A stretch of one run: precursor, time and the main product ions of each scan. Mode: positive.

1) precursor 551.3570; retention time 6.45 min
m/z;Intensity
85.1024;13
87.0473;13
109.0960;10
119.0818;10
121.0659;14
121.0979;20
133.1004;26
135.0828;11
147.1178;34
161.1201;14
175.1013;11
175.1472;15
198.1356;12
231.2088;54
249.2236;17
287.1472;16
291.2244;25
331.1723;11
348.8746;11
373.2317;23
374.2365;13
411.2692;11
431.2770;13
433.2261;13
433.2585;44
465.2521;18
471.2884;27
472.2888;20
491.2910;20
493.2768;52
494.2756;27
531.3913;21
542.8840;22
548.3911;14
549.2996;15
551.3521;1000

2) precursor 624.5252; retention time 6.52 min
m/z;Intensity
245.9363;27
269.9368;23
289.9418;22
323.2547;955
324.2576;180
331.9524;23
393.9692;30
413.9745;21
455.9880;21
477.9880;25
540.0058;77
558.0173;31
622.0289;1000

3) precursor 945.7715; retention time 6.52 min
m/z;Intensity
345.2370;1000
346.2395;173
347.2437;22
645.5051;138
646.5088;56

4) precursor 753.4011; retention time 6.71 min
m/z;Intensity
141.0853;75
155.0988;111
161.1299;58
207.0424;62
276.1649;55
308.2696;55
313.1416;60
321.2381;111
322.2446;119
335.2745;58
343.2346;75
430.2638;62
513.3201;128
572.3646;58
573.3472;177
577.3721;58
590.0139;64
605.3851;62
629.3571;60
631.3815;98
632.4183;94
648.7375;60
659.8236;73
691.3878;68
692.3992;79
692.7380;58
693.4011;194
694.4180;151
705.3605;68
736.4624;62
745.4226;73
750.9792;60
751.4128;427
751.5089;495
751.5822;77
753.4025;1000

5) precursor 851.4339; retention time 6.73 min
m/z;Intensity
105.9927;99
132.0875;78
145.0974;99
157.0982;84
158.0628;75
183.1130;75
184.0696;75
193.1197;72
193.1509;96
224.8785;107
232.1194;69
262.0840;78
351.1016;84
363.8762;84
373.2849;78
460.3474;72
469.1887;78
491.3136;90
534.8429;84
551.3340;107
599.3539;78
611.3551;90
613.3456;69
669.4046;81
689.3900;78
711.4242;78
715.4438;84
731.4135;230
743.2739;87
796.8781;93
837.0136;93
847.4536;84
848.5076;113
849.4722;122
849.5648;158
851.4461;1000

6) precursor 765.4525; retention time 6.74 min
m/z;Intensity
89.0625;325
96.9222;362
128.9543;398
150.1040;398
173.1358;338
175.1132;289
205.1106;494
251.0651;350
321.2044;301
321.2419;338
356.2896;386
397.2893;338
398.1857;338
423.2897;289
463.2705;313
466.2639;289
519.2595;325
525.3271;277
583.3698;530
584.4095;277
585.3320;1000
586.0986;277
588.3517;289
637.0811;277
643.3668;277
645.3568;1000
647.3737;362
665.4352;446
687.4328;301
705.3915;723
706.3706;277
726.7565;313
731.0641;313
762.5040;446
763.1219;675
763.4894;891

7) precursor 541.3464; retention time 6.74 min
m/z;Intensity
89.0577;232
97.1242;76
117.0907;245
124.0776;132
133.0820;286
140.9259;102
142.0238;76
144.0774;136
166.0878;104
177.1106;201
188.0879;76
199.1218;71
210.1103;80
229.9996;69
232.1294;71
233.1752;115
242.2834;173
243.1502;91
253.1453;78
254.1481;102
265.1607;87
274.1097;93
276.1741;80
301.2202;93
333.1895;121
339.8505;74
415.1011;76
419.2173;95
439.2523;108
497.2471;69
530.3527;203
530.8608;173
531.3555;104
539.0786;69
539.3691;175
541.3523;1000

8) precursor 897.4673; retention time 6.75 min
m/z;Intensity
115.0707;91
132.0917;95
133.0821;112
146.1121;122
147.1152;274
151.1119;115
167.1020;176
169.0303;101
187.1456;95
189.1570;118
241.0467;112
243.2830;98
255.1732;101
273.2221;101
511.2882;105
523.3132;98
535.3398;108
537.3190;142
538.3000;101
597.3582;101
598.3565;182
613.3648;128
657.3524;159
724.4058;95
730.1371;101
743.8170;139
777.4164;115
779.4195;95
835.3959;155
835.4688;125
837.4177;297
838.4223;291
848.5627;135
893.7776;152
895.4705;1000
895.6005;591

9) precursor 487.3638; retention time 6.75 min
m/z;Intensity
87.0364;33
121.1006;59
123.1171;80
127.1484;77
137.1315;47
162.0587;45
163.1417;42
198.9032;61
231.2147;49
233.2215;103
251.0506;50
291.0269;49
291.2627;37
293.7199;70
305.2773;33
306.2610;57
326.1174;38
355.2091;33
361.0516;33
377.2034;28
383.2732;30
411.3154;31
413.2780;61
419.2190;33
425.2850;45
445.2750;37
467.3731;59
484.4136;50
484.9593;28
485.1285;43
487.3580;1000

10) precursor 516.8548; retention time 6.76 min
m/z;Intensity
89.0594;1000
90.0587;299
107.0642;222
117.0905;237
124.0782;180
133.0850;758
134.0855;165
145.0794;196
156.0767;155
157.1023;242
177.0359;165
177.1090;634
186.1237;242
188.1025;325
207.1341;165
210.1135;294
221.1281;247
232.1300;706
234.1856;191
243.1464;211
254.1447;402
256.1723;170
276.1468;180
305.9893;247
320.1841;191
323.2266;175
363.3041;170
397.2495;242
414.7644;196
417.2315;160
472.8106;186
499.3479;186
505.8768;201
508.3471;799
508.8420;227
514.3677;180

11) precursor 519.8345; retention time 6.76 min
m/z;Intensity
89.0578;232
133.0815;101
142.0302;79
144.0772;107
157.1010;98
175.1368;73
177.1115;76
186.1248;91
201.1107;79
210.1121;177
221.1368;122
227.2163;94
231.1517;91
231.8048;159
245.1365;82
255.2352;137
268.2098;98
275.1604;79
279.2046;104
292.2430;91
301.7212;113
320.6825;104
333.3068;91
417.2529;207
417.7242;91
430.3271;79
508.3445;88
508.8491;177
509.3576;107
519.8356;1000

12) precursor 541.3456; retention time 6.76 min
m/z;Intensity
87.0415;43
89.0541;43
117.0929;65
125.1340;57
133.0826;82
133.0958;72
144.0726;80
145.0720;53
152.9973;52
155.0885;58
188.0994;100
210.1215;73
220.1589;50
221.1385;95
223.1172;47
227.2408;80
228.1316;48
232.1326;65
235.1253;47
241.1528;60
338.1615;53
341.1817;52
353.7185;52
375.2021;57
419.8600;47
497.3347;47
497.8399;53
530.3508;108
530.5402;57
530.8609;78
531.3398;57
535.3607;68
538.8631;133
539.2892;47
539.3671;148
541.3472;1000

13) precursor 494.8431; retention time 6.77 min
m/z;Intensity
89.0578;838
114.1354;158
133.0842;1000
136.1195;158
146.0937;195
177.1155;289
188.1053;365
208.1274;192
210.1179;312
221.1234;150
232.1329;447
239.0934;147
254.1389;210
289.1693;135
298.1616;210
315.2306;162
331.1732;154
347.2476;143
375.2533;361
376.2501;173
384.2535;139
392.7567;180
395.2250;353
395.7265;143
415.9043;162
419.2231;180
433.2988;199
435.2679;707
436.2813;184
437.2780;147
484.3444;195
486.2733;222
486.3242;725
486.8170;567
493.3089;308
494.8459;233

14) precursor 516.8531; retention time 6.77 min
m/z;Intensity
87.0416;247
89.0583;720
115.0725;180
116.0690;213
133.0829;1000
144.0807;633
177.1109;753
215.1500;180
232.1360;253
233.1684;213
260.1141;173
284.1764;227
295.6885;400
307.2616;187
323.7212;400
343.1955;247
417.2417;420
441.3893;233
451.2187;213
500.2726;227
500.5817;180
503.3623;227
505.8485;187
506.3663;200
506.8787;193
508.3506;320
508.8775;320

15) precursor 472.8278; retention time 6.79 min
m/z;Intensity
80.0552;253
89.0579;1000
99.1160;193
102.0622;112
117.0868;182
124.0780;151
133.0493;144
133.0838;421
166.0865;161
177.1116;396
181.1574;140
188.0976;179
192.1785;116
199.1244;221
210.1178;498
227.2418;168
233.0371;189
251.0427;288
254.1433;274
262.1317;165
265.1661;126
291.2644;172
301.2195;211
333.1827;165
362.2217;305
363.1581;137
363.2325;116
373.2140;421
377.2130;133
453.3267;200
462.3458;207
464.2002;130
464.3099;312
464.8191;263
471.3090;147
472.8245;175

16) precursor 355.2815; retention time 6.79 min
m/z;Intensity
76.9990;73
109.1005;60
113.0762;60
115.0729;68
117.0748;52
123.0811;45
131.0871;105
133.0826;102
139.1458;57
184.0753;52
254.1425;65
254.1663;43
313.3010;102
314.2914;47
331.3049;125
332.3027;62
349.3077;52
353.2396;62
355.2834;1000

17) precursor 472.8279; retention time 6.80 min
m/z;Intensity
85.0998;394
89.0581;1000
125.1336;179
133.0840;954
144.0769;298
155.1000;122
157.8620;179
166.0888;201
175.0926;154
177.1106;667
188.1024;283
192.9408;108
199.1301;136
210.1220;186
221.1370;143
233.2285;265
251.0469;158
254.1393;269
269.0526;108
276.1436;190
298.1695;183
307.0993;215
345.2607;247
363.1741;118
370.7369;222
373.2161;738
373.7193;172
413.2810;154
419.2356;355
420.2274;154
461.8548;118
462.3381;204
464.3142;638
464.8235;287
465.3243;115
472.8287;143

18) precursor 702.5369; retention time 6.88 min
m/z;Intensity
85.0990;26
89.0574;236
90.0616;17
95.0814;20
98.0999;13
99.1148;18
103.0354;25
111.1152;31
117.0921;16
124.0767;15
133.0849;191
134.0865;19
135.0986;20
175.0880;16
177.1216;22
183.2063;15
184.0709;95
185.0223;14
221.1361;29
232.1372;19
272.2722;20
284.2522;20
309.1406;13
355.2315;14
401.2922;13
421.3809;15
504.3101;13
582.3411;13
603.3688;14
639.2109;14
652.9307;19
685.5082;125
686.5225;28
687.5280;13
689.3396;16
702.5369;1000

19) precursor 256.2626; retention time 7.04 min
m/z;Intensity
89.0772;67
157.1535;72
196.8635;54
210.8761;62
216.0819;43
231.9361;43
256.2610;1000

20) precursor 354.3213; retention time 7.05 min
m/z;Intensity
77.0041;425
86.1040;264
95.0157;292
97.0346;189
99.0609;349
111.1126;208
113.0762;274
117.0715;727
121.0716;226
135.1161;264
147.0867;189
184.0744;264
184.2095;311
193.1594;170
261.2220;330
309.7998;425
310.3000;198
313.2919;1000
321.3089;236
328.7345;151
332.2983;283
335.2993;179
337.2999;425
349.3318;340
351.3183;245
354.3257;509

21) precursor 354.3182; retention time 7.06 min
m/z;Intensity
75.0256;148
99.0483;105
111.0595;216
113.0762;161
155.0891;216
185.0826;222
195.1154;148
211.1873;173
213.1839;161
236.9456;222
244.0831;123
290.2721;117
313.2891;191
314.2958;123
314.9336;99
331.2967;1000
331.7250;130
332.2952;123
335.2837;136
338.3267;315
349.2977;148
351.2039;105
354.3160;309

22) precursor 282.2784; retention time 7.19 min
m/z;Intensity
81.0719;74
84.0878;64
86.0940;51
97.0978;77
100.0768;82
107.0646;80
125.0988;88
125.1325;133
128.1048;53
145.0922;56
149.1342;80
153.1665;82
177.1057;43
181.1588;59
184.1747;101
198.2234;66
212.2011;88
216.1119;64
236.8757;64
247.2331;88
249.1404;88
252.1166;165
253.1252;85
264.1281;112
264.8581;64
265.2492;183
266.2620;173
282.2812;1000

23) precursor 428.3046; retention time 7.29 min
m/z;Intensity
81.0671;57
103.0523;43
119.0834;47
120.0791;340
120.1498;30
121.0834;40
123.1138;45
151.0772;53
153.0908;42
161.0644;42
165.0943;62
166.0866;1000
167.0863;36
191.1430;53
307.2626;53
317.1096;36
339.2100;53
342.1434;43
349.1747;36
367.1623;42
382.3013;32
383.3122;53
410.2703;30
410.3619;51

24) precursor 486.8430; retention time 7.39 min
m/z;Intensity
89.0580;1000
99.1125;240
102.0643;147
124.0809;167
133.0855;392
134.0859;186
144.0770;270
166.0888;123
177.1098;505
209.1981;137
210.1102;456
232.1220;279
254.1406;147
298.1659;387
313.2829;147
373.2148;632
373.7252;260
384.2524;172
397.2294;127
403.7589;118
437.2513;201
463.8770;167
474.2341;127
475.8588;476
476.3460;127
478.3199;211
478.8305;216
486.8451;142

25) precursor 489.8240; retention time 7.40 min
m/z;Intensity
89.0550;134
98.9818;53
113.0614;112
139.1437;53
147.1132;53
154.0226;80
169.1069;70
177.1159;92
188.1031;146
210.1155;66
223.1767;63
238.2267;51
256.2581;56
305.2288;51
309.1656;51
313.7466;85
320.0307;78
325.0133;56
327.2052;63
332.1735;68
343.3198;61
353.2744;58
359.2470;56
373.2222;78
373.7163;78
457.3082;68
478.3397;146
479.0084;78
479.3256;58
482.9153;51
484.6643;58
486.8434;51
487.3455;61
487.3661;63
489.8239;1000

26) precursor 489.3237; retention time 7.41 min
m/z;Intensity
89.0561;98
133.0847;122
141.1617;98
144.0772;108
155.1744;48
164.1038;48
186.9880;46
192.1855;72
199.1256;62
210.1139;62
221.1388;46
232.1250;74
243.1498;48
265.1735;78
283.2570;48
286.7985;50
309.1862;50
315.7339;72
329.1441;48
334.2030;64
337.6766;60
344.0761;60
362.2239;66
363.7403;78
373.1982;52
373.7138;76
419.2158;48
457.2923;52
476.1687;68
478.3268;110
486.8428;54
486.9796;48
487.2811;88
487.3138;86
487.4027;58
489.3241;1000

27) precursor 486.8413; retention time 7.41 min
m/z;Intensity
80.0532;238
81.0733;196
89.0584;1000
99.0481;301
102.0612;259
111.1130;238
115.0734;196
117.0898;161
124.0757;217
133.0823;308
176.1320;196
177.1133;769
204.0649;175
211.2554;245
232.1317;161
243.1507;168
248.1420;210
276.1509;301
283.2618;217
285.2729;231
310.1898;294
344.2603;196
373.2110;322
403.7961;161
475.8511;168
476.3056;203
476.3498;210
478.3254;371
478.7948;280
478.8344;413
479.8389;168
484.3615;238
484.5627;168
485.3109;224

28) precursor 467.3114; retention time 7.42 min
m/z;Intensity
85.1019;41
89.0582;151
99.1128;32
111.0765;53
133.0846;187
144.0768;102
166.0880;37
173.0909;32
175.1302;28
177.1069;96
188.0710;64
188.1007;59
199.1255;33
199.9153;32
221.1404;77
239.1517;36
265.1642;106
283.2592;32
299.2878;32
315.7320;57
342.1717;29
347.2568;40
351.1912;138
351.7128;51
362.2301;51
412.2825;29
449.2932;36
456.3157;46
457.3087;30
465.3164;57
467.3079;1000

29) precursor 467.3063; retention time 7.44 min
m/z;Intensity
80.0571;50
89.0578;155
90.0674;36
117.0902;58
120.0768;36
121.0992;34
133.0833;114
144.0770;40
146.0945;81
155.0924;57
177.1111;104
188.0643;79
188.1003;38
196.1151;39
205.0966;39
210.1142;91
221.1268;45
254.1305;39
283.2650;52
284.1802;33
298.1727;65
337.2441;39
351.1996;132
351.7065;78
382.8503;36
392.3696;40
437.2495;36
437.7468;39
449.3839;36
456.2465;34
456.3147;44
456.8099;82
464.2933;42
465.2202;36
465.3128;38
467.3064;1000

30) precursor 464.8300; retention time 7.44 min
m/z;Intensity
89.0397;441
89.0596;424
133.0867;542
144.0774;559
149.0968;458
163.1113;373
164.9276;424
165.8449;610
175.1327;475
177.0895;339
177.1112;678
188.0671;288
188.1036;390
217.1013;390
221.1340;339
239.1475;1000
274.1245;322
289.1622;288
305.3286;271
315.7192;678
329.1808;424
340.7049;542
351.1937;508
351.6983;864
427.3691;424
448.0667;729
456.3169;373
456.8242;475

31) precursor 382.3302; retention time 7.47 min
m/z;Intensity
97.1017;108
118.0843;1000
128.1091;189
135.1192;71
215.1817;68
247.2467;152
249.1854;115
256.1543;105
265.2494;61
281.2805;78
333.0540;108
364.3090;61
380.3175;112
382.3269;794

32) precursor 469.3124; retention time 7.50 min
m/z;Intensity
89.0624;126
129.0176;81
184.2161;71
188.0699;97
201.1291;90
205.0997;68
223.1735;68
231.0730;97
289.2512;52
390.2343;90
434.4318;71
435.2251;77
463.5383;55
466.2963;77
466.5373;81
467.3151;264
467.3747;65
467.8112;145
469.3107;1000

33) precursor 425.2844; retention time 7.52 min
m/z;Intensity
88.0377;38
97.0991;42
183.0521;27
200.0766;29
200.1472;46
284.8115;35
307.2574;42
327.2310;30
379.3714;30
383.1650;27
409.2728;35
423.1814;27
423.3534;30
425.2897;1000

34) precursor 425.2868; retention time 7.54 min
m/z;Intensity
97.0640;117
111.1147;112
133.0872;65
160.0896;94
165.0889;73
204.1236;62
212.1469;81
375.1631;73
377.3280;62
380.1670;57
420.3076;42
421.1446;55
423.1913;68
423.3251;57
425.2813;1000

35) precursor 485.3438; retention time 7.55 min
m/z;Intensity
97.0995;36
103.0396;27
181.1579;25
228.2300;29
238.1255;44
265.2455;40
276.1205;29
303.2722;25
310.2766;43
313.1960;22
337.3169;29
340.2463;33
359.7983;71
432.3968;25
441.3281;47
448.2217;25
449.4238;55
451.2234;23
465.3232;27
482.3877;29
483.3352;40
483.4235;22
485.3471;1000

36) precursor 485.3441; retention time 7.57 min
m/z;Intensity
80.9443;61
115.0749;85
194.1563;93
221.1379;69
361.1297;69
428.3364;48
444.2086;79
482.8061;77
483.2602;50
483.3298;61
485.3430;1000

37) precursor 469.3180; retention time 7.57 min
m/z;Intensity
88.0429;23
110.0713;37
117.0929;27
141.1611;26
155.1006;18
177.1676;23
188.0742;31
231.0803;24
243.0965;29
262.8224;18
284.8062;48
285.2677;24
369.0138;36
399.7965;22
411.2995;21
437.1730;30
449.4070;20
466.5295;34
467.3510;19
467.5367;21
469.3118;1000

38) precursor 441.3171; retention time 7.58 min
m/z;Intensity
116.0505;37
146.0009;41
166.9918;50
184.8893;71
201.1702;71
203.1270;64
217.1071;43
223.0394;89
359.3303;53
364.0915;41
371.1072;59
378.2451;48
437.6687;43
439.2242;68
439.4917;107
441.3175;1000

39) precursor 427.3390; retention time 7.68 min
m/z;Intensity
81.0678;7
95.0802;11
97.0627;7
103.0525;8
107.0505;13
109.1025;13
120.0795;187
121.0841;7
131.0494;13
135.0804;6
149.0573;8
149.0946;7
161.1903;13
166.0858;227
167.0748;8
168.1937;9
171.0147;10
277.2858;11
291.0337;7
300.1622;12
309.1556;7
339.1234;7
343.2954;9
363.6565;13
407.4057;6
409.3212;9
412.2748;9
412.3132;13
416.1282;11
421.9636;6
425.1832;12
425.2128;10
425.3138;7
425.3434;7
425.3748;8
427.3394;1000

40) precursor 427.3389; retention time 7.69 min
m/z;Intensity
95.0858;8
99.0785;10
120.0790;118
121.0194;7
149.0567;22
153.1241;10
163.1451;9
166.0851;174
215.0771;9
239.1539;14
262.2662;14
265.9235;7
266.0679;11
277.2512;11
296.7721;7
301.2841;7
319.3013;12
373.8128;15
380.3826;10
381.4030;8
384.7340;8
386.2570;8
407.3462;10
425.2680;22
427.3384;1000

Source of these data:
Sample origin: Homo sapiens
MS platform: maXis impact HD
Sample: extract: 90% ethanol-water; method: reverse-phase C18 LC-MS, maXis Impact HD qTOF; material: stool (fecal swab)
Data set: American Gut Phase 1 - Metabolomics
